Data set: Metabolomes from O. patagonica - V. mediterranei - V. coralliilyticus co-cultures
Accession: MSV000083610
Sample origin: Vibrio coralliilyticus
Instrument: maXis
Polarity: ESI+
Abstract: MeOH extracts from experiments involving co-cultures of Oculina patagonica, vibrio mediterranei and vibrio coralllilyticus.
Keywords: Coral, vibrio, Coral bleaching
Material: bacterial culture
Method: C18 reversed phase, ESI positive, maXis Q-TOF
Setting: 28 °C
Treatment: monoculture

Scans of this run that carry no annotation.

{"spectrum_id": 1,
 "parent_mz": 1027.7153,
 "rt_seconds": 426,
 "peaks": {"1027.7070": 100, "982.3658": 15, "940.9985": 14, "696.9877": 18, "495.2465": 12, "489.3121": 20, "459.2049": 13, "439.9957": 12, "437.2255": 14, "403.2377": 22, "321.2435": 13, "286.9982": 13, "285.8303": 14, "195.1087": 19}}

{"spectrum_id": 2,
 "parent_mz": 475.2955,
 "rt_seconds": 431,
 "peaks": {"432.2284": 5, "365.1952": 6, "364.1768": 21, "363.1743": 39, "323.0417": 8, "314.2168": 7, "309.0868": 7, "308.1160": 16, "307.1082": 45, "252.0511": 18, "251.0476": 100, "203.1110": 10, "149.1320": 6, "120.0822": 11}}

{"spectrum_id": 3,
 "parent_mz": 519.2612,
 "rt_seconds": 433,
 "peaks": {"519.2581": 100, "475.0894": 12, "465.2159": 9, "363.1664": 39, "337.1785": 17, "306.8177": 5, "277.1097": 17, "272.9039": 13, "251.0451": 15, "207.1150": 11}}

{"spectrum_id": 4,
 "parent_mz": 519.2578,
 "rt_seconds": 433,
 "peaks": {"519.2622": 100, "473.2703": 9, "354.1384": 8, "343.2211": 5, "307.1042": 7, "283.1743": 7, "251.0456": 32, "176.0549": 10, "125.0636": 9}}

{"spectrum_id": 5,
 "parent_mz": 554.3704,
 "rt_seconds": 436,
 "peaks": {"554.3635": 100, "551.3381": 20, "489.2360": 10, "477.0944": 8, "407.2163": 12, "406.1226": 12, "380.9610": 9, "376.3264": 10, "368.1801": 11, "362.2488": 6, "326.9065": 9, "224.8736": 12, "216.9309": 19, "143.0683": 13}}

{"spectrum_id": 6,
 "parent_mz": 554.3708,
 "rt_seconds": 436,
 "peaks": {"554.3748": 100, "551.3643": 8, "513.3358": 10, "389.2493": 9, "381.1336": 10, "365.2310": 8, "301.1068": 9, "271.1508": 13, "262.9685": 9, "223.0959": 9, "197.1559": 10, "164.9197": 13, "136.0760": 8, "123.0825": 8}}

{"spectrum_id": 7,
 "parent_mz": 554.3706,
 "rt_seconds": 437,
 "peaks": {"554.3715": 100, "545.3550": 4, "525.4675": 4, "497.2667": 6, "491.2536": 8, "463.2101": 7, "453.0736": 9, "389.2816": 10, "389.2458": 6, "372.9983": 4, "307.1655": 8, "252.7936": 4, "241.1044": 7, "157.1149": 13}}

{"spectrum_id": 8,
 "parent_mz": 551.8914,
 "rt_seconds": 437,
 "peaks": {"549.2516": 67, "514.2823": 80, "509.2557": 86, "461.0632": 70, "421.8175": 68, "392.0229": 81, "387.2705": 65, "368.2383": 88, "343.2228": 66, "305.0195": 78, "246.1170": 93, "244.8591": 86, "124.9055": 100, "117.0971": 89}}

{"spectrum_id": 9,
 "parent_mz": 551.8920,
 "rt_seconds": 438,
 "peaks": {"505.3369": 69, "498.3534": 59, "447.3041": 100, "439.1456": 46, "396.1022": 51, "387.2038": 68, "335.2243": 46, "313.2003": 48, "306.8806": 58, "256.8192": 70, "247.1013": 64, "230.1175": 54, "210.9620": 71, "164.0280": 58}}

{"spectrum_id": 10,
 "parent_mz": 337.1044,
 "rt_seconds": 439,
 "peaks": {"302.2834": 7, "268.1645": 3, "228.2244": 6, "226.1416": 9, "225.1356": 9, "224.1284": 100, "223.8816": 6, "220.9876": 8, "195.0933": 13, "189.0161": 7, "152.1114": 12, "109.1029": 8, "109.0679": 11}}

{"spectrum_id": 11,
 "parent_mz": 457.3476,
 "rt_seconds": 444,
 "peaks": {"457.3463": 100, "455.0268": 9, "425.9547": 18, "400.1809": 6, "380.4631": 7, "371.9141": 10, "355.2171": 15, "323.2421": 16, "267.1217": 11, "236.8475": 19, "215.1385": 16, "213.1298": 11}}

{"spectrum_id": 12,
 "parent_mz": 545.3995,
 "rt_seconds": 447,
 "peaks": {"545.4067": 100, "511.4547": 6, "318.9975": 7, "315.9622": 9, "230.1132": 8, "198.8632": 4, "175.0383": 4, "107.9687": 8}}

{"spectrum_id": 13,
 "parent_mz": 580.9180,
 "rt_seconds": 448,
 "peaks": {"543.0349": 52, "524.0101": 100, "523.2581": 64, "461.0032": 67, "457.1651": 53, "447.2986": 75, "427.2253": 75, "397.3114": 58, "359.2170": 52, "347.1628": 86, "279.1774": 75, "272.1389": 70, "268.9133": 58, "215.1526": 81}}

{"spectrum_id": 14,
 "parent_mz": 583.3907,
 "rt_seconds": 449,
 "peaks": {"583.3878": 100, "558.0121": 9, "542.1307": 6, "524.9174": 6, "503.0500": 9, "470.9001": 7, "331.2080": 8, "328.2083": 7, "313.1816": 9, "309.1763": 7, "233.1686": 8, "219.0625": 7, "140.0663": 10, "106.9581": 8}}

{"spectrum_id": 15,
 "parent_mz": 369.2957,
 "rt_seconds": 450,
 "peaks": {"369.2957": 100, "268.2637": 12, "244.8678": 17, "179.8385": 9, "177.0601": 12}}

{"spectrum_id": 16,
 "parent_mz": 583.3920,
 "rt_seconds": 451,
 "peaks": {"583.3922": 100, "564.3632": 5, "558.0273": 5, "527.1529": 4, "499.0403": 5, "405.2057": 5, "390.2943": 7, "332.2127": 5, "313.2055": 5, "309.2348": 7, "280.2527": 5, "254.8156": 5, "233.1741": 4, "136.0585": 5}}

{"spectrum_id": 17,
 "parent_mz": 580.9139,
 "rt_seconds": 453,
 "peaks": {"560.9849": 100, "502.1020": 56, "463.3099": 58, "429.0500": 62, "416.1954": 57, "389.2450": 80, "383.0181": 76, "332.0541": 75, "331.2089": 76, "323.0053": 95, "273.1888": 74, "267.2396": 78, "175.9070": 75, "111.1201": 85}}

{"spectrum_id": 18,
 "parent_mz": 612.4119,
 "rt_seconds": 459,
 "peaks": {"612.4125": 100, "609.0513": 23, "554.3925": 11, "524.0467": 15, "508.3693": 15, "455.9957": 21, "448.2784": 13, "447.2966": 14, "430.2092": 14, "400.2365": 17, "314.7688": 14, "305.1554": 16, "295.1003": 18, "277.0986": 17}}

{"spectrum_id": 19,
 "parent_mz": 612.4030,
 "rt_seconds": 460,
 "peaks": {"597.0758": 52, "563.3893": 61, "554.0701": 78, "498.2609": 63, "483.2596": 100, "442.2771": 45, "365.8366": 51, "330.2199": 69, "274.8082": 47, "256.8236": 54, "242.8526": 69, "234.1686": 43, "224.8886": 45, "203.0717": 46}}

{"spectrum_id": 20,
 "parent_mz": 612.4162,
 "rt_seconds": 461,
 "peaks": {"612.4091": 100, "609.3374": 7, "605.5108": 18, "593.8706": 7, "563.3762": 9, "505.3206": 11, "498.2609": 9, "448.2871": 9, "402.2827": 8, "389.2535": 17, "297.1619": 8, "269.1411": 17, "248.9048": 10, "247.1096": 9}}

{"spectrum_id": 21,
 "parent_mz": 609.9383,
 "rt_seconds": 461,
 "peaks": {"564.1241": 91, "554.9874": 46, "491.0783": 41, "472.9519": 43, "449.3034": 60, "447.3105": 67, "447.2388": 56, "423.7989": 70, "386.2304": 68, "373.0379": 67, "323.8371": 89, "284.2720": 75, "257.0951": 100, "197.1194": 62}}

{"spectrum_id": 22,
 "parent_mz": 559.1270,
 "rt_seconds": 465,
 "peaks": {"522.9379": 57, "500.2640": 68, "489.3357": 73, "445.3221": 52, "362.0061": 83, "358.0630": 54, "357.0603": 49, "315.7437": 86, "301.2153": 61, "301.0531": 79, "287.0006": 53, "280.9697": 100, "233.0685": 72, "208.0972": 89}}

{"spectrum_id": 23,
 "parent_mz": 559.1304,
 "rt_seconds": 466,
 "peaks": {"537.2094": 62, "526.2739": 54, "438.7157": 58, "431.0831": 43, "359.0631": 60, "347.2483": 48, "301.0463": 94, "300.1618": 54, "281.0541": 100, "227.0450": 81, "225.0398": 52, "224.0666": 61, "223.0643": 48, "209.0374": 68}}

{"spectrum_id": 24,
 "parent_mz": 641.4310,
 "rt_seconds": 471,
 "peaks": {"641.4371": 100, "574.9780": 18, "563.3513": 16, "542.9622": 12, "503.3029": 13, "496.8314": 14, "485.2468": 15, "463.2202": 13, "403.2746": 11, "397.2135": 15, "389.2206": 14, "360.7356": 12, "184.0993": 12, "117.0904": 15}}

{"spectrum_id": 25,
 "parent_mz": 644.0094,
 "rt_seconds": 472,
 "peaks": {"642.5083": 5, "642.4385": 21, "641.9384": 100, "641.4986": 5, "641.4312": 68, "530.4125": 4, "469.1941": 6, "455.3440": 6, "359.2177": 9, "295.0282": 5, "211.0062": 5, "184.8904": 5, "172.0054": 7, "155.0209": 8}}

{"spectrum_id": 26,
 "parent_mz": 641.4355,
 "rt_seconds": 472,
 "peaks": {"641.4364": 100, "638.9333": 5, "638.4336": 6, "433.8303": 5, "391.2716": 6, "371.2554": 4, "287.0670": 6, "233.1778": 7, "217.1085": 7, "198.9732": 6, "193.1963": 5, "184.8904": 6, "167.9105": 6, "163.1097": 4}}

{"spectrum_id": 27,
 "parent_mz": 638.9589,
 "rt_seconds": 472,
 "peaks": {"637.4026": 58, "636.3962": 55, "621.2694": 100, "597.1832": 46, "562.0793": 49, "497.3943": 50, "396.1949": 81, "331.2171": 46, "317.2370": 58, "280.8867": 57, "261.1326": 52, "186.1252": 90, "171.0121": 98, "138.9066": 69}}

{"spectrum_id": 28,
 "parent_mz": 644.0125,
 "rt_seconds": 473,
 "peaks": {"642.4420": 42, "641.9512": 48, "641.4288": 100, "490.0703": 9, "422.7114": 8, "393.0100": 6, "387.2180": 6, "385.2409": 6, "339.9595": 4, "311.2753": 8, "289.2120": 7, "265.0692": 11, "254.9940": 5, "203.0668": 8}}

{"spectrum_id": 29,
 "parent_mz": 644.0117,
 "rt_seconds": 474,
 "peaks": {"644.0159": 12, "642.4385": 26, "641.9402": 100, "641.4395": 30, "623.3762": 6, "601.4219": 5, "508.7322": 6, "496.2442": 5, "340.7657": 7, "307.1741": 8, "289.1651": 5, "244.8457": 6, "187.1864": 5, "137.0060": 10}}

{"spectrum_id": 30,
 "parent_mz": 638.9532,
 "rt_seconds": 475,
 "peaks": {"636.3674": 32, "628.6496": 100, "483.2529": 43, "467.2233": 34, "452.2758": 39, "447.3042": 38, "389.2577": 35, "317.1638": 45, "254.8137": 38, "243.8535": 43, "186.1231": 40, "117.0883": 30, "107.9704": 41, "103.0188": 46}}
